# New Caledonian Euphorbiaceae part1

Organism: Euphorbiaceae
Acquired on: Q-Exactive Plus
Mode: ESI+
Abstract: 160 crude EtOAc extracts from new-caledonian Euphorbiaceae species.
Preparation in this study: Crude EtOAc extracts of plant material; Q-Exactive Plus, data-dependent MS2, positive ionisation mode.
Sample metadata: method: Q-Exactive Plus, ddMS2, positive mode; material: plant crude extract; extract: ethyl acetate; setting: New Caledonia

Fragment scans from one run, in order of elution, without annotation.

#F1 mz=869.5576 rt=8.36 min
Product m/z: 459.217 460.224 519.238 533.254 534.257 592.268 593.275 594.279
Abundance: 0.10 0.05 0.05 1.00 0.19 0.28 0.98 0.19

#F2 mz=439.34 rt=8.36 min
Product m/z: 81.070 93.070 95.086 107.086 109.101 121.101 133.101 135.117 147.117 159.117 161.132 175.148 201.163 439.339
Abundance: 0.27 0.15 0.25 0.16 0.20 0.33 0.16 0.17 0.16 0.14 0.16 0.16 0.14 1.00

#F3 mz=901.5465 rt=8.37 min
Product m/z: 499.212 501.231 517.223 527.209 529.223 535.234 545.218 546.221 555.203 563.225 573.213 574.216 605.239 623.247
Abundance: 0.22 0.13 0.20 0.11 0.23 0.07 1.00 0.20 0.07 0.07 0.32 0.08 0.12 0.06

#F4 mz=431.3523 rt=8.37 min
Product m/z: 57.071 69.070 71.086 81.070 83.086 85.102 95.086 151.075 165.055 165.091 167.070 193.086 207.101 311.294
Abundance: 0.32 0.17 0.29 0.11 0.14 0.15 0.12 0.32 0.15 0.34 1.00 0.15 0.12 0.24

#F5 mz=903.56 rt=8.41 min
Product m/z: 499.213 500.218 501.230 502.234 518.228 528.211 529.221 530.227 545.218 546.222 547.229 573.213 574.216 575.224
Abundance: 0.15 0.25 0.20 0.17 0.15 0.15 0.19 0.24 0.55 1.00 0.57 0.17 0.34 0.18

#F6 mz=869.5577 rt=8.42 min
Product m/z: 69.071 459.218 460.224 519.239 533.255 534.258 592.268 593.276 594.280
Abundance: 0.04 0.12 0.07 0.04 0.98 0.19 0.28 1.00 0.21

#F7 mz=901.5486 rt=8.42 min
Product m/z: 499.214 500.223 501.232 502.236 517.225 518.232 527.209 529.225 545.220 546.223 555.204 573.214 574.217 605.241
Abundance: 0.22 0.05 0.16 0.04 0.10 0.04 0.16 0.21 1.00 0.20 0.07 0.35 0.08 0.10

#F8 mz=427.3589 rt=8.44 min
Product m/z: 55.055 57.071 69.071 81.071 83.086 95.086 97.065 97.102 107.086 109.102 121.101 123.117 135.117 177.128
Abundance: 0.25 0.20 0.45 0.28 1.00 0.37 0.71 0.17 0.18 0.33 0.15 0.16 0.14 0.19

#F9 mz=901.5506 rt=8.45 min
Product m/z: 499.214 500.221 501.232 502.235 517.226 527.210 528.213 529.225 530.228 545.220 546.224 547.230 573.215 574.218
Abundance: 0.25 0.12 0.18 0.09 0.10 0.15 0.09 0.22 0.12 1.00 0.56 0.09 0.35 0.20

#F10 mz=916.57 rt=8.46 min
Product m/z: 475.215 476.220 513.231 535.236 549.253 550.256 559.237 577.246 578.249 608.266 609.273 610.277 637.267 638.271
Abundance: 0.22 0.21 0.15 0.19 0.89 0.47 0.24 1.00 0.56 0.30 0.83 0.46 0.40 0.23

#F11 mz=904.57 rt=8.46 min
Product m/z: 500.219 501.227 502.237 503.243 529.219 530.228 531.235 545.221 546.224 547.230 548.236 574.219 575.224 607.254
Abundance: 0.21 0.26 0.19 0.20 0.17 0.17 0.23 0.25 0.71 1.00 0.35 0.23 0.36 0.19

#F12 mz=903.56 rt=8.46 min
Product m/z: 499.215 500.218 501.230 502.235 518.230 528.213 529.223 530.228 545.220 546.223 547.228 573.215 574.218 575.222
Abundance: 0.16 0.24 0.18 0.17 0.10 0.16 0.16 0.20 0.54 1.00 0.40 0.18 0.32 0.15

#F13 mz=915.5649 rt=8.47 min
Product m/z: 475.212 476.219 513.229 535.234 548.243 549.250 550.254 559.234 577.243 578.247 608.263 609.270 610.274 637.265
Abundance: 0.22 0.15 0.12 0.16 0.15 0.88 0.19 0.18 1.00 0.23 0.33 0.81 0.17 0.44

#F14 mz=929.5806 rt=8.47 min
Product m/z: 527.245 545.258 549.251 557.255 573.250 574.253 577.242 583.234 591.260 592.264 601.245 602.249 633.271 651.281
Abundance: 0.16 0.10 0.10 0.28 0.70 0.14 0.10 0.08 1.00 0.24 0.42 0.09 0.22 0.34

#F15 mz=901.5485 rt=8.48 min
Product m/z: 499.213 500.213 501.231 517.225 527.208 529.224 530.228 545.219 546.222 555.203 573.214 574.217 605.239
Abundance: 0.23 0.04 0.16 0.08 0.15 0.21 0.05 1.00 0.22 0.07 0.35 0.08 0.09

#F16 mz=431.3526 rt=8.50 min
Product m/z: 57.071 69.070 71.086 81.070 83.086 85.102 95.086 97.101 151.075 165.055 165.091 167.070 193.086 207.101
Abundance: 0.35 0.19 0.28 0.12 0.14 0.15 0.11 0.10 0.32 0.15 0.40 1.00 0.13 0.13

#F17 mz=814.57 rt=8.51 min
Product m/z: 81.070 447.218 461.233 462.236 507.278 534.263 535.271 536.274 537.277
Abundance: 0.04 0.05 0.08 0.06 0.09 0.25 1.00 0.50 0.05

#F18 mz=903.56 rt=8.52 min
Product m/z: 499.213 500.218 501.230 502.233 518.228 528.212 529.221 530.227 545.219 546.222 547.227 573.214 574.217 575.221
Abundance: 0.15 0.23 0.16 0.18 0.09 0.16 0.17 0.21 0.55 1.00 0.36 0.17 0.34 0.13

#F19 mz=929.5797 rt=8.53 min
Product m/z: 527.243 547.231 548.240 549.250 557.254 573.249 577.241 591.259 592.262 601.244 633.270 650.274 651.280 652.283
Abundance: 0.05 0.05 0.05 0.05 0.10 0.25 0.06 1.00 0.23 0.14 0.08 0.05 0.26 0.06

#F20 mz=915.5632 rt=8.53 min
Product m/z: 69.070 475.212 476.219 535.233 548.240 549.249 550.253 577.241 578.245 608.262 609.269 610.273 637.266 638.270
Abundance: 0.08 0.19 0.14 0.17 0.13 1.00 0.20 0.97 0.22 0.32 0.82 0.16 0.42 0.10

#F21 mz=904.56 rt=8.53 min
Product m/z: 500.216 501.223 502.233 503.240 529.217 530.225 531.231 545.218 546.221 547.225 548.231 574.216 575.219 607.249
Abundance: 0.24 0.28 0.19 0.19 0.21 0.24 0.21 0.34 0.90 1.00 0.28 0.27 0.37 0.15

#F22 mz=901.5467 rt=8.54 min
Product m/z: 499.214 500.223 501.231 517.225 527.209 528.212 529.224 530.228 545.219 546.223 555.203 573.214 574.217 605.240
Abundance: 0.23 0.05 0.17 0.08 0.15 0.04 0.21 0.04 1.00 0.22 0.07 0.37 0.07 0.08

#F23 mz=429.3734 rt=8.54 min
Product m/z: 57.071 69.071 71.086 81.070 83.086 85.102 95.086 97.065 149.096 163.112 165.091 177.128 191.107 205.122
Abundance: 0.24 0.16 0.22 0.15 0.14 0.14 0.19 0.52 0.17 0.19 1.00 0.25 0.14 0.13

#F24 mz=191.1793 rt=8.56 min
Product m/z: 55.055 69.070 81.070 83.086 93.070 95.086 97.101 107.086 109.101 121.101 135.117 149.082 149.132 191.179
Abundance: 0.11 0.24 0.23 0.21 0.33 0.68 0.19 0.60 0.50 0.86 1.00 0.19 0.22 0.71

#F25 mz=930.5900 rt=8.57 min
Product m/z: 518.229 531.240 547.233 548.241 549.250 557.258 573.251 574.254 591.261 592.265 593.268 601.245 651.282 652.285
Abundance: 0.05 0.05 0.09 0.07 0.07 0.06 0.13 0.08 1.00 0.59 0.08 0.07 0.24 0.15

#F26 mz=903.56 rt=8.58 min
Product m/z: 499.213 500.218 501.230 502.234 518.228 528.212 529.221 530.227 545.219 546.222 547.226 573.214 574.217 575.220
Abundance: 0.15 0.24 0.16 0.18 0.10 0.16 0.15 0.23 0.59 1.00 0.35 0.18 0.35 0.13

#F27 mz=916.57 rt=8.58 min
Product m/z: 69.070 475.210 476.219 535.233 548.243 549.250 550.253 577.242 578.245 608.263 609.270 610.274 637.269 638.271
Abundance: 0.07 0.09 0.11 0.10 0.09 1.00 0.52 0.39 0.21 0.16 0.45 0.22 0.15 0.09

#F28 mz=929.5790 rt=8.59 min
Product m/z: 547.232 548.241 549.250 557.256 573.250 591.260 592.264 601.245 650.272 651.281 652.285
Abundance: 0.05 0.05 0.04 0.04 0.10 1.00 0.21 0.07 0.04 0.22 0.04

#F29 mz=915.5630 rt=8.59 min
Product m/z: 69.071 475.212 476.218 535.231 548.241 549.250 550.252 577.243 578.245 591.260 608.263 609.270 610.274 637.268
Abundance: 0.05 0.07 0.06 0.06 0.10 1.00 0.21 0.33 0.07 0.05 0.16 0.39 0.08 0.13

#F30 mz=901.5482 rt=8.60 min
Product m/z: 499.213 501.231 517.224 527.208 529.224 545.219 546.222 555.204 573.214 574.217 605.241
Abundance: 0.21 0.16 0.07 0.15 0.21 1.00 0.21 0.07 0.35 0.06 0.08

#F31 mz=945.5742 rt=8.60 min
Product m/z: 475.209 491.201 517.224 535.233 547.235 548.241 563.268 564.236 579.264 580.272 606.248 607.255 608.259 667.276
Abundance: 0.16 0.17 0.35 0.17 0.65 0.25 0.24 0.14 0.50 0.15 0.21 1.00 0.21 0.19

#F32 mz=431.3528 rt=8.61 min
Product m/z: 57.071 69.070 71.086 83.086 85.102 95.086 97.102 151.075 165.055 165.091 167.070 189.091 193.086 207.101
Abundance: 0.34 0.19 0.29 0.14 0.16 0.10 0.10 0.31 0.13 0.27 1.00 0.10 0.10 0.10

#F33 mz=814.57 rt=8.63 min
Product m/z: 447.218 461.234 462.238 507.278 508.280 534.263 535.271 536.274 537.278
Abundance: 0.05 0.08 0.06 0.09 0.04 0.23 1.00 0.51 0.05

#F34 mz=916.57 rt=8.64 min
Product m/z: 69.071 476.218 535.231 548.242 549.250 550.253 551.256 559.234 577.244 578.246 608.263 609.270 610.274 637.264
Abundance: 0.05 0.06 0.06 0.08 1.00 0.53 0.07 0.05 0.20 0.10 0.10 0.30 0.15 0.07

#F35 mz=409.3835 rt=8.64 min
Product m/z: 69.070 81.070 95.086 107.086 109.101 121.101 123.117 133.101 135.117 137.132 149.133 161.132 163.148 191.180
Abundance: 0.24 0.48 1.00 0.30 0.82 0.30 0.41 0.18 0.36 0.44 0.40 0.16 0.29 0.20

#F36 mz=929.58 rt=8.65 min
Product m/z: 517.221 527.245 531.240 545.257 549.250 557.255 573.251 583.236 591.261 592.263 601.245 607.252 650.271 651.281
Abundance: 0.07 0.17 0.12 0.10 0.10 0.15 0.07 0.12 1.00 0.20 0.21 0.06 0.08 0.25

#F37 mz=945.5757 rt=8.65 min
Product m/z: 475.208 491.204 517.223 547.234 548.240 563.268 564.235 579.263 580.265 589.244 606.246 607.255 608.258 667.274
Abundance: 0.18 0.24 0.15 0.68 0.31 0.24 0.16 0.54 0.13 0.18 0.19 1.00 0.20 0.21

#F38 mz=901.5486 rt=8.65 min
Product m/z: 499.213 500.224 501.231 517.224 527.208 529.224 530.228 535.234 545.219 546.222 555.202 573.213 574.217 605.239
Abundance: 0.23 0.05 0.14 0.13 0.14 0.22 0.05 0.04 1.00 0.20 0.06 0.33 0.08 0.11

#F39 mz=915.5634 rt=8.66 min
Product m/z: 69.071 476.218 533.255 548.242 549.250 550.253 559.234 577.244 591.258 608.263 609.270 610.274 637.266
Abundance: 0.05 0.04 0.04 0.09 1.00 0.20 0.05 0.20 0.04 0.12 0.32 0.06 0.08

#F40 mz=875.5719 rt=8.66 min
Product m/z: 311.295 465.230 479.246 503.246 504.251 521.257 523.236 537.252 538.256 552.275 553.283 554.286 565.246 579.262
Abundance: 0.17 0.09 0.18 0.56 0.10 0.17 0.14 0.43 0.11 0.20 1.00 0.21 0.14 0.09

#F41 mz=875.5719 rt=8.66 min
Product m/z: 311.295 479.246 480.251 503.246 504.250 521.257 522.261 523.236 537.251 538.255 552.274 553.283 554.286 565.247
Abundance: 0.42 0.17 0.12 0.53 0.26 0.17 0.11 0.15 0.40 0.24 0.19 1.00 0.52 0.14

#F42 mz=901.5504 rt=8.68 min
Product m/z: 499.214 500.221 501.231 517.225 518.230 527.209 529.226 530.228 545.220 546.223 547.232 573.215 574.218 605.239
Abundance: 0.25 0.13 0.19 0.19 0.12 0.12 0.27 0.13 1.00 0.54 0.14 0.29 0.19 0.10

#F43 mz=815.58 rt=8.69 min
Product m/z: 81.071 448.223 461.237 462.240 507.287 508.283 534.266 535.272 536.276 537.280
Abundance: 0.06 0.04 0.04 0.08 0.04 0.10 0.12 0.70 1.00 0.28

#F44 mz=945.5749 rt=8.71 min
Product m/z: 475.210 491.206 547.235 548.241 563.269 573.251 579.264 589.246 606.247 607.256 608.261 617.240 649.266 667.278
Abundance: 0.19 0.20 0.72 0.30 0.23 0.27 0.54 0.68 0.20 1.00 0.23 0.40 0.27 0.26

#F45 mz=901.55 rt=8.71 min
Product m/z: 499.214 501.232 517.224 527.208 529.225 535.231 536.237 545.219 546.223 555.204 563.229 573.214 605.238 623.250
Abundance: 0.20 0.12 0.20 0.09 0.21 0.08 0.07 1.00 0.20 0.08 0.11 0.30 0.13 0.09

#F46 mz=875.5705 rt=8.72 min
Product m/z: 465.230 479.246 480.252 503.246 504.249 521.257 523.236 537.252 538.256 552.275 553.283 554.286 565.247 579.263
Abundance: 0.07 0.18 0.07 0.32 0.07 0.13 0.11 0.25 0.06 0.20 1.00 0.21 0.08 0.07

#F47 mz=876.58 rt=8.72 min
Product m/z: 465.230 479.246 480.250 503.246 504.249 521.257 523.236 524.240 537.252 538.255 552.275 553.283 554.286 565.245
Abundance: 0.07 0.17 0.12 0.34 0.17 0.11 0.10 0.08 0.22 0.12 0.19 1.00 0.51 0.07

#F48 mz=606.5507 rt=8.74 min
Product m/z: 69.071 81.071 83.087 95.087 107.087 109.102 121.102 123.118 133.102 135.118 147.118 149.134 163.149 203.181
Abundance: 0.35 0.85 0.32 1.00 0.57 0.75 0.77 0.49 0.34 0.90 0.34 0.75 0.46 0.36

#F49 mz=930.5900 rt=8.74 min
Product m/z: 485.237 503.248 515.248 516.252 531.243 532.246 549.254 550.257 559.237 560.241 591.264 592.268 608.265 651.284
Abundance: 0.27 0.22 0.36 0.19 1.00 0.54 0.44 0.23 0.52 0.26 0.36 0.26 0.23 0.19

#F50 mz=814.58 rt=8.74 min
Product m/z: 447.221 461.238 462.242 507.282 508.284 534.268 535.275 536.278 537.282
Abundance: 0.05 0.07 0.06 0.09 0.04 0.26 1.00 0.47 0.05

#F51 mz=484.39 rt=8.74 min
Product m/z: 81.071 95.087 107.087 109.102 121.103 123.118 135.118 137.134 149.097 177.165 189.166 233.192 287.239 484.387
Abundance: 0.39 1.00 0.42 0.55 0.58 0.42 0.67 0.36 0.62 0.42 0.58 0.42 0.51 0.87

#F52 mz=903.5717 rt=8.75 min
Product m/z: 475.209 487.217 501.233 502.208 503.196 529.228 530.232 533.220 547.238 548.243 589.250 590.253 607.260 608.264
Abundance: 0.25 0.23 0.72 0.63 0.36 0.58 0.40 0.23 0.47 0.36 1.00 0.61 0.65 0.36

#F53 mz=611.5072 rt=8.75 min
Product m/z: 69.071 81.071 89.061 93.071 95.087 105.072 107.087 109.102 119.087 121.102 311.296 312.300 355.261 611.507
Abundance: 0.05 0.19 0.15 0.06 0.20 0.09 0.13 0.11 0.06 0.12 0.58 0.29 0.20 1.00

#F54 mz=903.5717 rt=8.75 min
Product m/z: 475.212 487.218 501.233 502.208 519.244 529.228 530.231 533.221 546.227 547.238 589.250 590.254 607.261 625.271
Abundance: 0.18 0.20 0.64 0.56 0.20 0.68 0.20 0.23 0.23 0.52 1.00 0.22 0.62 0.20

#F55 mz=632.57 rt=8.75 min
Product m/z: 69.071 81.071 83.087 93.071 95.087 105.071 107.087 109.102 119.087 121.102 135.118 149.134 159.119 163.149
Abundance: 0.26 1.00 0.24 0.59 0.75 0.23 0.62 0.52 0.25 0.64 0.78 0.32 0.21 0.21

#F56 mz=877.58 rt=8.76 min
Product m/z: 311.297 479.249 480.252 481.255 503.249 504.252 522.263 524.243 537.254 538.258 552.277 553.285 554.289 555.292
Abundance: 0.15 0.12 0.18 0.09 0.18 0.24 0.11 0.10 0.10 0.21 0.12 0.66 1.00 0.32

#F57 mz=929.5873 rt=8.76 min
Product m/z: 485.237 503.248 515.248 531.243 532.246 541.227 549.254 550.257 559.238 560.240 591.264 607.260 608.267 651.284
Abundance: 0.24 0.19 0.37 1.00 0.22 0.08 0.37 0.08 0.55 0.10 0.34 0.13 0.19 0.16

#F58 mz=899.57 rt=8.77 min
Product m/z: 533.259 561.252 562.255 592.273 593.277 621.273 622.276
Abundance: 0.07 1.00 0.22 0.08 0.07 0.48 0.12

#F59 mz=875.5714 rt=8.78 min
Product m/z: 465.230 479.245 480.251 493.261 503.246 504.249 521.256 523.236 537.252 538.255 552.275 553.282 554.286 579.262
Abundance: 0.07 0.18 0.09 0.05 0.23 0.05 0.10 0.10 0.17 0.05 0.20 1.00 0.21 0.06

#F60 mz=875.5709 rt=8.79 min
Product m/z: 311.295 465.229 479.244 480.249 503.245 504.247 521.255 523.234 524.240 537.251 538.254 552.273 553.281 554.284
Abundance: 0.07 0.08 0.17 0.13 0.22 0.11 0.10 0.08 0.06 0.15 0.08 0.20 1.00 0.52

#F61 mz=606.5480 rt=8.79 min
Product m/z: 69.071 81.071 93.070 95.086 107.086 109.102 121.102 123.117 135.117 147.117 149.133 163.149 177.164 203.180
Abundance: 0.35 0.89 0.33 1.00 0.70 0.75 0.81 0.48 0.89 0.38 0.82 0.42 0.32 0.39

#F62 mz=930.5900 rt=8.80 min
Product m/z: 485.234 503.245 515.245 516.249 531.240 532.243 549.250 550.254 559.235 560.238 591.261 592.264 608.262 651.281
Abundance: 0.28 0.22 0.34 0.18 1.00 0.58 0.33 0.17 0.54 0.27 0.34 0.21 0.19 0.14

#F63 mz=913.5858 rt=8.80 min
Product m/z: 533.258 547.277 575.266 576.269 591.262 593.277 619.256 634.280 635.287 636.290
Abundance: 0.06 0.06 1.00 0.23 0.07 0.11 0.09 0.11 0.68 0.13

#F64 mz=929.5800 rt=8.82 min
Product m/z: 459.218 485.234 503.245 515.245 531.240 532.243 541.224 549.250 559.235 560.237 591.260 607.256 608.263 651.282
Abundance: 0.08 0.25 0.22 0.37 1.00 0.23 0.09 0.30 0.53 0.11 0.36 0.10 0.16 0.12

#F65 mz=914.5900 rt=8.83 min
Product m/z: 503.246 531.240 533.257 549.251 559.234 575.266 576.269 577.278 591.260 593.276 619.255 635.286 636.290 637.299
Abundance: 0.09 0.15 0.12 0.12 0.15 1.00 0.60 0.16 0.15 0.11 0.13 0.60 0.42 0.20

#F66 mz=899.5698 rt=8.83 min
Product m/z: 460.227 533.259 547.235 561.250 562.253 592.271 593.278 621.271 622.274
Abundance: 0.04 0.07 0.05 1.00 0.20 0.07 0.08 0.44 0.11

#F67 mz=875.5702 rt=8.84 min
Product m/z: 311.295 465.226 479.244 480.251 493.259 503.245 504.247 521.255 523.234 537.250 552.273 553.281 554.284 579.260
Abundance: 0.07 0.07 0.19 0.07 0.06 0.22 0.05 0.11 0.10 0.19 0.21 1.00 0.23 0.06

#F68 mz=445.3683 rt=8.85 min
Product m/z: 55.055 57.071 69.071 71.086 81.071 83.086 95.086 97.101 107.086 109.102 111.117 121.101 139.075 165.091
Abundance: 0.23 0.55 0.83 0.39 0.55 0.62 0.61 0.46 0.23 0.29 0.29 0.21 1.00 0.42

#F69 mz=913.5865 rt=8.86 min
Product m/z: 533.258 561.251 575.266 576.270 591.261 592.267 593.277 619.256 634.279 635.287 636.290
Abundance: 0.09 0.07 1.00 0.21 0.07 0.04 0.11 0.13 0.10 0.60 0.14

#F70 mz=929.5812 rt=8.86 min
Product m/z: 485.234 503.245 515.245 516.249 531.240 532.244 549.251 550.255 559.235 560.238 591.261 592.265 608.262 651.282
Abundance: 0.30 0.25 0.38 0.21 1.00 0.52 0.26 0.14 0.53 0.30 0.45 0.27 0.15 0.18

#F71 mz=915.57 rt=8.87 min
Product m/z: 485.235 503.247 515.246 531.241 532.245 549.252 559.236 575.268 576.270 577.278 591.262 609.272 636.292 637.300
Abundance: 0.23 0.32 0.34 1.00 0.22 0.43 0.57 0.38 0.73 0.46 0.40 0.23 0.48 0.58

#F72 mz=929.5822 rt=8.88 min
Product m/z: 485.236 503.246 515.247 531.242 532.245 549.253 559.237 560.240 573.253 591.263 592.268 607.258 608.266 651.284
Abundance: 0.26 0.22 0.37 1.00 0.21 0.24 0.54 0.10 0.10 0.60 0.17 0.11 0.14 0.29

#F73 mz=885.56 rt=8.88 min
Product m/z: 475.214 519.244 547.237 548.240 579.264 607.258 608.260
Abundance: 0.05 0.05 1.00 0.21 0.06 0.22 0.04

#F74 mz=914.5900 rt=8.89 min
Product m/z: 503.246 515.246 531.241 549.252 559.235 561.250 575.267 576.271 577.270 591.262 619.257 635.288 636.291 637.299
Abundance: 0.17 0.15 0.42 0.17 0.29 0.12 1.00 0.60 0.15 0.24 0.17 0.55 0.36 0.15

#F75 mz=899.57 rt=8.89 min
Product m/z: 81.071 95.086 533.261 547.235 548.236 561.252 562.256 589.248 592.270 593.281 605.241 620.264 621.272 622.275
Abundance: 0.05 0.04 0.08 0.14 0.05 1.00 0.21 0.08 0.06 0.08 0.14 0.07 0.34 0.08

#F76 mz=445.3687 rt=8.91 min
Product m/z: 55.055 57.071 69.071 71.086 81.071 83.086 93.070 95.086 97.102 109.102 111.118 139.076 165.091 203.107
Abundance: 0.33 0.66 1.00 0.42 0.58 0.69 0.27 0.51 0.52 0.29 0.27 0.84 0.75 0.44

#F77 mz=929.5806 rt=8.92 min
Product m/z: 515.244 531.239 532.243 549.252 559.234 573.250 574.253 591.260 592.264 601.245 633.269 650.273 651.280 652.284
Abundance: 0.19 0.53 0.28 0.16 0.31 0.36 0.21 1.00 0.64 0.20 0.18 0.18 0.80 0.42

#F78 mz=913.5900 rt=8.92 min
Product m/z: 533.257 561.250 562.252 575.265 576.268 591.261 592.268 593.275 603.260 619.256 620.260 634.279 635.286 636.288
Abundance: 0.11 0.25 0.06 1.00 0.22 0.09 0.07 0.11 0.06 0.27 0.07 0.10 0.49 0.09

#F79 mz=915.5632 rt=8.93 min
Product m/z: 485.233 503.245 515.244 531.239 532.242 549.250 559.234 575.264 576.269 577.262 591.260 609.270 636.284 637.291
Abundance: 0.26 0.28 0.35 1.00 0.20 0.32 0.54 0.13 0.24 0.17 0.31 0.14 0.14 0.15

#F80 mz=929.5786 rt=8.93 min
Product m/z: 531.239 545.256 557.253 559.233 573.249 574.253 577.244 591.260 592.264 601.244 633.271 650.273 651.280 652.284
Abundance: 0.26 0.15 0.14 0.17 0.35 0.10 0.11 1.00 0.29 0.26 0.19 0.17 0.75 0.15

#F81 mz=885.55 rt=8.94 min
Product m/z: 475.212 519.240 547.234 548.237 607.255 608.258
Abundance: 0.08 0.05 1.00 0.19 0.20 0.04

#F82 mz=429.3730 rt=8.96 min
Product m/z: 57.071 69.070 71.086 81.070 85.102 95.086 149.096 163.112 165.091 166.094 175.112 177.091 191.106 205.122
Abundance: 0.22 0.06 0.16 0.06 0.09 0.08 0.11 0.15 1.00 0.06 0.07 0.13 0.16 0.12

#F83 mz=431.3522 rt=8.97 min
Product m/z: 57.071 69.070 71.086 81.070 85.102 95.086 151.075 165.054 165.091 166.094 167.070 189.091 193.086 207.101
Abundance: 0.32 0.14 0.28 0.10 0.15 0.12 0.34 0.15 0.33 0.10 1.00 0.10 0.16 0.14

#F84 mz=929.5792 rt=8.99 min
Product m/z: 517.221 531.238 545.256 559.233 573.249 577.243 591.260 592.264 601.244 619.254 633.269 650.274 651.281 652.284
Abundance: 0.07 0.11 0.08 0.14 0.21 0.15 1.00 0.24 0.12 0.08 0.12 0.13 0.51 0.11

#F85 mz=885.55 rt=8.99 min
Product m/z: 475.212 519.242 547.234 548.238 579.259 606.246 607.255 608.259
Abundance: 0.16 0.05 1.00 0.25 0.04 0.04 0.27 0.06

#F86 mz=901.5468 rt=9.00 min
Product m/z: 499.213 501.231 517.224 527.208 529.224 535.236 545.219 546.222 555.203 563.228 573.213 574.216 605.239 623.248
Abundance: 0.20 0.15 0.20 0.15 0.21 0.15 1.00 0.21 0.10 0.13 0.60 0.13 0.21 0.12

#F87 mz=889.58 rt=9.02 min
Product m/z: 475.213 476.217 477.222 478.229 531.241 532.244 533.248 549.251 550.254 551.257 592.262 609.270 610.274 611.277
Abundance: 0.35 0.54 0.27 0.06 0.34 0.62 0.21 0.55 1.00 0.32 0.10 0.23 0.36 0.15

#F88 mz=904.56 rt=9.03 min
Product m/z: 503.246 519.238 521.257 537.250 538.255 546.223 547.227 565.244 566.249 574.218 575.221 581.277 582.280 625.264
Abundance: 0.44 0.34 0.30 0.52 0.35 0.57 0.72 0.60 0.39 0.32 0.39 1.00 0.56 0.36

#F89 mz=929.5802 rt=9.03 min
Product m/z: 531.240 532.244 559.234 560.238 577.244 578.248 591.260 592.264 593.269 619.255 620.259 650.273 651.281 652.285
Abundance: 0.17 0.08 0.28 0.16 0.23 0.15 1.00 0.61 0.10 0.11 0.08 0.12 0.45 0.27

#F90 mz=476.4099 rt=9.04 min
Product m/z: 57.071 64.011 64.015 71.086 85.102 95.086 151.075 165.055 167.070 177.091 179.070 193.086 203.106 207.102
Abundance: 0.22 0.14 0.24 0.19 0.13 0.10 0.24 0.10 1.00 0.06 0.10 0.14 0.10 0.14

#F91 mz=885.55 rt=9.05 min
Product m/z: 446.247 475.211 501.230 502.237 503.244 534.225 547.234 548.240 549.249 606.248 607.255 608.258
Abundance: 0.05 0.09 0.07 0.10 0.08 0.04 1.00 0.45 0.06 0.09 0.50 0.11
